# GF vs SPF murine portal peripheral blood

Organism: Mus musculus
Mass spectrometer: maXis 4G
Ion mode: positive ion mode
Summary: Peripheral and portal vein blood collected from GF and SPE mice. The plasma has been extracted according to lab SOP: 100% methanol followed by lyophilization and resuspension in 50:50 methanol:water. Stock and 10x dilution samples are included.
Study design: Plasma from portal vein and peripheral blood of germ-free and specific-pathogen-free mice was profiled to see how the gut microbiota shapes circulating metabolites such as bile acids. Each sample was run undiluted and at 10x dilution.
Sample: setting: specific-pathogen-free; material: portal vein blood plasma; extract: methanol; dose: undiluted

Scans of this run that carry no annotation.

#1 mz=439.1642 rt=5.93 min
164.9872; 17.8 | 182.9979; 34.3 | 201.0074; 26.5 | 219.0180; 11.9 |
237.1081; 9.4 | 239.0598; 32.5 | 257.0688; 30.5 | 275.0812; 71.2 |
293.0920; 10.8 | 439.1666; 100.0

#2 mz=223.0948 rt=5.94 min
113.9647; 1.1 | 150.0728; 1.7 | 164.9869; 3.6 | 182.9500; 1.6 |
182.9989; 6.5 | 201.0089; 10.4 | 203.8846; 1.3 | 219.0207; 13.7 |
220.0467; 1.6 | 223.0948; 100.0

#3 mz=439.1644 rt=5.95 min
157.0808; 8.8 | 164.9857; 20.7 | 182.9948; 26.4 | 201.0065; 15.9 |
219.0170; 15.3 | 237.1111; 14.1 | 257.0670; 17.1 | 275.0813; 64.0 |
276.0848; 9.3 | 439.1631; 100.0

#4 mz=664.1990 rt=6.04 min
345.0876; 25.7 | 557.1498; 26.2 | 559.1445; 100.0 | 560.1486; 24.8 |
618.1479; 51.4 | 619.1554; 30.5 | 633.1696; 46.7 | 634.1974; 87.2 |
657.3441; 24.8 | 664.1992; 97.1

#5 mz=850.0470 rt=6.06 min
192.9467; 5.9 | 247.9349; 7.7 | 319.9294; 9.0 | 431.9423; 6.2 |
534.2098; 6.3 | 621.4257; 5.8 | 807.9990; 100.0 | 809.0078; 12.2 |
810.0054; 6.6 | 850.0404; 16.0

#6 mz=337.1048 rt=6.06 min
154.9846; 15.6 | 169.0211; 13.4 | 174.9923; 13.4 | 195.0833; 19.5 |
242.9503; 13.7 | 274.0470; 24.8 | 318.0595; 14.1 | 320.1920; 13.7 |
333.9943; 20.2 | 337.1032; 100.0

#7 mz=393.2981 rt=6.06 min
212.9192; 14.1 | 224.1151; 15.7 | 272.1352; 17.4 | 291.1151; 13.5 |
311.6643; 18.3 | 324.9730; 13.5 | 329.1439; 13.8 | 356.1638; 14.6 |
365.9453; 16.0 | 393.2939; 100.0

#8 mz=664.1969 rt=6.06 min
117.9630; 20.2 | 183.0612; 19.8 | 190.1173; 20.6 | 509.8788; 22.6 |
555.3452; 25.1 | 559.1359; 28.0 | 618.1473; 26.8 | 633.1753; 60.1 |
662.1874; 21.8 | 664.1972; 100.0

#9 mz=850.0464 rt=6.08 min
133.0860; 8.2 | 212.9136; 7.1 | 245.9393; 8.2 | 453.2062; 7.2 |
563.9705; 7.5 | 675.9917; 11.8 | 807.9128; 8.0 | 807.9977; 100.0 |
809.0043; 13.1 | 850.0539; 19.1

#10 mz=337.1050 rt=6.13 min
166.0706; 8.3 | 190.9614; 7.4 | 211.1041; 9.6 | 221.0002; 11.4 |
222.0344; 7.4 | 225.0066; 7.7 | 242.9920; 10.7 | 265.0950; 9.8 |
294.9395; 9.4 | 337.1069; 100.0

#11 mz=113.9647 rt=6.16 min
83.0627; 24.2 | 90.9493; 14.0 | 91.0006; 91.3 | 99.0163; 5.8 |
100.0001; 17.4 | 100.9436; 19.3 | 113.9664; 100.0

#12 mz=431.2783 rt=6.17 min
147.0799; 13.5 | 162.9288; 10.6 | 201.1638; 11.4 | 278.9584; 10.9 |
296.1646; 10.9 | 333.0811; 10.9 | 337.2692; 11.4 | 372.0081; 13.7 |
385.1833; 10.9 | 431.2780; 100.0

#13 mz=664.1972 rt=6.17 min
355.2556; 27.1 | 447.2414; 23.8 | 500.1359; 64.9 | 559.1494; 53.8 |
560.1394; 65.4 | 618.1616; 42.5 | 622.0292; 23.8 | 633.1840; 68.7 |
662.2199; 28.5 | 664.2017; 100.0

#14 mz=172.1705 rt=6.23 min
90.9021; 13.3 | 97.9892; 9.2 | 100.9930; 10.0 | 131.9296; 32.5 |
135.1151; 9.2 | 139.0159; 9.4 | 149.0622; 9.7 | 149.9461; 12.8 |
161.0706; 9.4 | 172.1689; 100.0

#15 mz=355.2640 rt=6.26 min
101.0602; 12.3 | 119.0850; 11.9 | 147.1186; 12.6 | 159.1168; 16.2 |
161.1337; 10.4 | 199.1534; 13.9 | 287.9348; 10.5 | 294.1426; 11.8 |
337.2504; 11.3 | 355.2623; 100.0

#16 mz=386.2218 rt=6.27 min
95.0840; 20.7 | 129.0537; 27.8 | 147.1178; 17.4 | 193.1200; 18.1 |
243.1731; 18.9 | 245.1536; 36.8 | 335.2372; 36.4 | 336.2454; 20.7 |
353.2466; 100.0 | 371.2628; 31.3

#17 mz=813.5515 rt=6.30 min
211.1481; 24.2 | 353.2523; 100.0 | 354.2456; 36.2 | 371.2571; 72.5 |
372.2674; 54.1 | 389.2687; 71.0 | 390.2717; 36.2 | 473.2149; 24.2 |
718.1279; 23.7 | 737.8423; 25.1

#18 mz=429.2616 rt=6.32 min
125.0252; 16.5 | 241.1388; 18.8 | 265.0113; 18.8 | 271.9863; 18.8 |
333.0760; 20.7 | 340.0391; 18.8 | 363.2923; 16.9 | 375.6558; 16.5 |
427.2449; 26.0 | 429.2585; 100.0

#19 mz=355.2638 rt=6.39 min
95.0878; 14.6 | 119.0842; 15.3 | 135.1208; 10.4 | 145.1031; 10.7 |
181.8859; 8.6 | 199.1611; 10.5 | 312.1978; 8.6 | 328.9323; 9.1 |
337.2517; 13.2 | 355.2624; 100.0

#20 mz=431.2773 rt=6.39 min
135.1167; 9.2 | 213.1792; 10.4 | 231.0530; 9.8 | 255.0586; 9.4 |
285.1377; 9.6 | 329.0595; 8.3 | 331.2172; 11.5 | 355.2624; 12.9 |
418.7114; 10.0 | 431.2777; 100.0

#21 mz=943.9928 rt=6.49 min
82.9441; 16.7 | 195.0927; 13.1 | 207.1193; 15.7 | 380.9177; 12.4 |
627.5348; 12.7 | 665.4565; 16.7 | 708.3876; 12.4 | 720.2759; 17.7 |
875.0619; 12.4 | 943.9879; 100.0

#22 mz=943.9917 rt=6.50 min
226.9552; 15.9 | 305.1083; 20.7 | 307.9998; 17.2 | 342.3109; 19.8 |
479.4891; 15.5 | 680.8031; 15.5 | 694.3084; 20.7 | 806.6321; 22.8 |
813.1644; 16.4 | 943.9832; 100.0

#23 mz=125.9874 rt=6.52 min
79.0194; 10.3 | 83.0080; 12.7 | 84.9395; 8.2 | 84.9608; 100.0 |
93.0218; 16.0 | 97.9908; 11.2 | 102.0204; 12.4 | 105.9538; 9.4 |
110.9726; 9.4 | 115.9615; 10.6

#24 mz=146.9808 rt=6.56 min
90.9038; 3.5 | 105.9564; 17.8 | 115.0262; 3.0 | 121.9666; 3.6 |
123.9654; 100.0 | 124.0469; 3.0 | 128.0749; 3.8 | 131.9615; 6.2 |
133.9630; 16.9 | 146.9816; 34.7

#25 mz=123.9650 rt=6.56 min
81.0718; 13.0 | 81.9421; 13.7 | 82.9310; 13.7 | 83.0550; 13.7 |
84.9618; 59.6 | 100.0278; 14.1 | 102.0326; 18.9 | 113.9666; 12.6 |
123.9646; 100.0

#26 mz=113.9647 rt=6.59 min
79.0596; 12.0 | 90.9463; 22.3 | 91.0012; 17.1 | 92.0003; 16.7 |
96.0167; 8.0 | 100.0101; 5.2 | 101.0065; 13.9 | 113.9642; 100.0

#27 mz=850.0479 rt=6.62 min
172.8790; 7.4 | 175.9908; 8.8 | 212.9154; 9.7 | 227.9249; 6.9 |
457.0974; 7.3 | 563.9637; 7.7 | 655.9595; 6.8 | 808.0070; 100.0 |
809.0144; 25.2 | 850.0573; 14.3

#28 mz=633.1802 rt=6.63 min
133.0916; 37.7 | 157.0116; 27.1 | 187.0082; 21.6 | 296.9168; 23.1 |
335.0589; 22.6 | 407.2131; 25.6 | 589.1695; 23.1 | 599.2429; 25.6 |
603.2142; 24.1 | 633.1783; 100.0

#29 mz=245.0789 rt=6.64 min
117.9135; 8.4 | 123.9738; 8.2 | 133.0485; 8.8 | 168.9846; 9.0 |
214.1112; 10.5 | 217.9558; 7.5 | 232.1165; 12.2 | 239.0122; 8.2 |
241.1272; 30.1 | 245.0812; 100.0

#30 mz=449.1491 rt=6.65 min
163.0165; 5.5 | 197.0168; 8.7 | 229.0657; 5.7 | 331.1274; 6.1 |
337.0250; 54.2 | 379.6830; 4.5 | 393.0863; 100.0 | 394.0940; 20.3 |
411.1098; 5.7 | 449.1497; 19.3

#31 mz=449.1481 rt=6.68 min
151.0156; 4.1 | 179.0161; 3.0 | 212.0358; 3.7 | 337.0243; 30.0 |
338.0252; 3.8 | 355.0291; 3.2 | 393.0867; 100.0 | 394.0844; 17.7 |
395.0921; 6.1 | 449.1525; 23.8

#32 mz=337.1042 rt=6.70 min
112.9292; 9.8 | 123.0795; 19.1 | 130.0316; 12.9 | 161.0365; 10.1 |
161.0954; 11.1 | 181.1235; 10.3 | 259.0714; 11.1 | 267.0104; 11.4 |
317.8865; 9.6 | 337.1046; 100.0

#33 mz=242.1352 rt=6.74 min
123.0857; 38.3 | 139.0061; 29.0 | 164.0791; 21.7 | 185.0140; 19.4 |
196.1644; 24.0 | 223.0621; 18.4 | 224.1214; 37.3 | 227.1153; 19.4 |
233.1317; 100.0 | 242.1334; 86.6

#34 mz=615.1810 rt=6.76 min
129.1026; 4.5 | 451.9051; 5.4 | 483.1332; 4.5 | 496.1422; 10.2 |
497.1478; 21.6 | 498.1548; 7.8 | 539.8411; 4.5 | 556.1664; 28.2 |
557.1801; 7.8 | 615.1802; 100.0

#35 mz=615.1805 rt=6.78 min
212.9154; 29.3 | 413.2455; 23.9 | 442.6613; 22.4 | 485.1417; 22.9 |
496.1335; 28.9 | 497.1467; 44.8 | 498.1575; 22.4 | 556.1632; 66.7 |
566.5274; 20.9 | 615.1865; 100.0

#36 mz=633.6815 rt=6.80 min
223.1257; 35.1 | 389.1545; 39.5 | 459.1210; 52.3 | 462.2068; 38.8 |
473.1286; 56.0 | 518.1198; 46.3 | 531.1464; 38.1 | 582.2495; 41.8 |
632.1807; 42.5 | 633.6832; 100.0

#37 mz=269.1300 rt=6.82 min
131.0037; 22.3 | 147.8848; 15.1 | 178.0827; 15.7 | 182.0924; 25.0 |
192.0718; 15.1 | 196.1081; 23.6 | 197.1109; 33.3 | 226.1129; 18.4 |
251.1115; 14.6 | 269.1284; 100.0

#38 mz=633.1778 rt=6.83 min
277.0911; 41.1 | 292.8510; 29.7 | 305.0118; 29.1 | 342.9605; 31.0 |
465.2597; 32.9 | 473.1446; 29.1 | 518.1481; 30.4 | 533.1592; 29.1 |
629.1000; 41.1 | 633.1711; 100.0

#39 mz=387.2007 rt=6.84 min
121.0677; 21.8 | 149.0605; 60.3 | 167.0718; 21.8 | 193.0549; 19.3 |
195.0652; 32.3 | 221.0459; 18.7 | 223.0644; 27.1 | 229.1098; 31.2 |
239.0552; 100.0 | 241.0717; 31.0

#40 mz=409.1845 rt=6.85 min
93.0407; 10.2 | 187.0287; 9.1 | 223.9850; 9.1 | 249.1472; 9.6 |
260.0626; 9.6 | 262.1375; 12.7 | 297.1920; 19.1 | 316.1925; 10.6 |
355.2856; 12.7 | 409.1845; 100.0

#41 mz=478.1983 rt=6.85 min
173.1313; 8.8 | 209.1069; 9.1 | 297.1211; 13.9 | 298.1407; 9.9 |
299.1371; 17.0 | 317.1512; 26.8 | 450.1983; 21.1 | 451.2052; 23.5 |
460.1866; 16.0 | 478.1982; 100.0

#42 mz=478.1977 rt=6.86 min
197.1066; 5.2 | 237.1035; 4.9 | 271.1103; 6.5 | 297.1230; 18.3 |
299.1385; 5.7 | 450.2024; 21.4 | 451.2003; 7.4 | 460.1791; 9.9 |
461.1957; 5.5 | 478.1968; 100.0

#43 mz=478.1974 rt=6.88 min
184.0704; 4.4 | 256.1229; 4.2 | 271.1087; 5.3 | 297.1184; 16.3 |
316.1499; 4.2 | 330.1610; 4.7 | 342.1590; 4.4 | 450.2012; 12.8 |
460.1868; 14.5 | 478.1972; 100.0

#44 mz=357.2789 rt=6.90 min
81.0701; 15.2 | 135.1193; 9.7 | 159.1121; 11.0 | 173.0806; 14.1 |
192.9700; 11.7 | 202.1773; 9.9 | 240.9950; 10.1 | 255.9940; 11.0 |
268.1347; 10.8 | 357.2774; 100.0

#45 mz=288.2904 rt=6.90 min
88.0720; 13.0 | 89.0822; 13.0 | 127.0267; 13.0 | 191.0089; 13.0 |
195.0974; 16.2 | 222.0838; 16.6 | 230.0361; 15.6 | 252.1078; 13.3 |
268.2221; 14.0 | 288.2878; 100.0

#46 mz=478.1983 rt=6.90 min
165.9427; 10.8 | 251.1284; 11.1 | 287.0896; 10.8 | 297.1248; 13.5 |
351.9654; 14.5 | 367.0218; 19.0 | 395.2204; 16.5 | 429.0061; 13.0 |
460.1981; 12.8 | 478.1966; 100.0

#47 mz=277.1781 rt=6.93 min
111.0447; 8.5 | 131.0032; 10.5 | 160.0243; 9.8 | 225.1306; 10.9 |
228.9153; 8.0 | 234.9774; 8.7 | 235.1343; 10.2 | 249.0127; 7.8 |
275.2817; 17.2 | 277.1786; 100.0

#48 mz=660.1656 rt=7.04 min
301.9359; 21.5 | 472.1241; 24.4 | 496.1340; 21.9 | 498.1226; 20.0 |
532.1696; 24.1 | 574.1577; 21.9 | 622.0437; 18.9 | 632.1703; 23.0 |
641.2687; 30.0 | 660.1674; 100.0

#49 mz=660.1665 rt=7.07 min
195.0297; 20.6 | 484.1333; 21.0 | 497.1533; 21.8 | 514.1435; 35.4 |
530.1390; 31.7 | 595.2177; 21.0 | 632.1808; 32.5 | 633.1675; 36.2 |
658.2528; 22.2 | 660.1584; 100.0

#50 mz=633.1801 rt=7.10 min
456.0991; 28.9 | 487.1155; 34.0 | 499.1212; 41.2 | 515.1553; 38.6 |
573.1579; 29.4 | 599.1166; 28.4 | 603.6693; 37.1 | 630.1433; 30.4 |
630.8387; 41.2 | 633.1748; 100.0

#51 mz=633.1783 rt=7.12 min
82.0281; 20.0 | 438.1951; 22.0 | 500.1197; 46.8 | 501.1507; 24.4 |
517.1286; 24.4 | 531.1418; 41.6 | 579.1199; 22.0 | 630.1603; 20.4 |
631.3696; 22.4 | 633.1723; 100.0

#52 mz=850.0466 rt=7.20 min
204.9545; 4.9 | 359.9474; 7.4 | 437.1898; 10.7 | 439.2296; 5.8 |
543.9636; 8.9 | 675.9717; 8.2 | 808.0016; 100.0 | 808.9980; 20.5 |
847.4916; 6.6 | 850.0453; 23.7

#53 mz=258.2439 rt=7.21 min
79.0589; 9.0 | 147.0004; 8.3 | 167.0350; 11.3 | 175.0357; 9.4 |
177.0374; 8.5 | 205.0417; 11.6 | 212.2410; 25.7 | 223.0158; 9.0 |
225.1390; 11.8 | 258.2435; 100.0

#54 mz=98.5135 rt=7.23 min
80.9385; 62.5 | 87.0054; 100.0 | 96.0095; 87.5

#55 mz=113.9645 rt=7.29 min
83.0582; 8.6 | 87.0417; 6.8 | 90.9474; 8.8 | 91.0017; 18.3 |
92.0008; 8.8 | 101.0046; 7.3 | 102.0233; 10.3 | 103.0116; 9.8 |
108.9598; 5.4 | 113.9652; 100.0

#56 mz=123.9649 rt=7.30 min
84.9526; 22.7 | 91.9494; 39.8 | 100.0253; 40.9 | 105.9544; 22.7 |
113.9650; 100.0 | 115.9454; 21.6 | 123.9670; 78.4

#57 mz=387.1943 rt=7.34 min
83.0536; 18.6 | 175.0183; 80.3 | 214.1804; 20.7 | 275.0679; 21.4 |
330.1008; 22.8 | 331.1338; 93.8 | 332.1367; 24.5 | 349.6710; 19.3 |
355.0818; 17.6 | 387.1910; 100.0

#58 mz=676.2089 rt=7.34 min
497.1504; 13.0 | 498.1501; 31.0 | 499.1526; 11.0 | 557.1631; 39.3 |
558.1670; 19.3 | 614.1796; 8.4 | 616.1775; 100.0 | 617.1785; 44.6 |
618.1840; 12.8 | 674.1382; 8.6

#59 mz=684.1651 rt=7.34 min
498.1474; 13.8 | 521.1409; 12.6 | 522.1509; 16.0 | 536.1517; 14.8 |
539.1508; 14.5 | 594.1674; 32.0 | 646.1424; 12.3 | 654.1757; 12.3 |
656.1653; 100.0 | 657.1641; 56.6

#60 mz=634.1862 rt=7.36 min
497.1396; 27.5 | 498.1509; 54.2 | 499.1579; 38.4 | 514.1501; 32.7 |
557.1591; 24.5 | 558.1568; 23.6 | 583.0730; 23.6 | 616.1779; 31.0 |
632.1695; 100.0 | 634.1775; 65.5
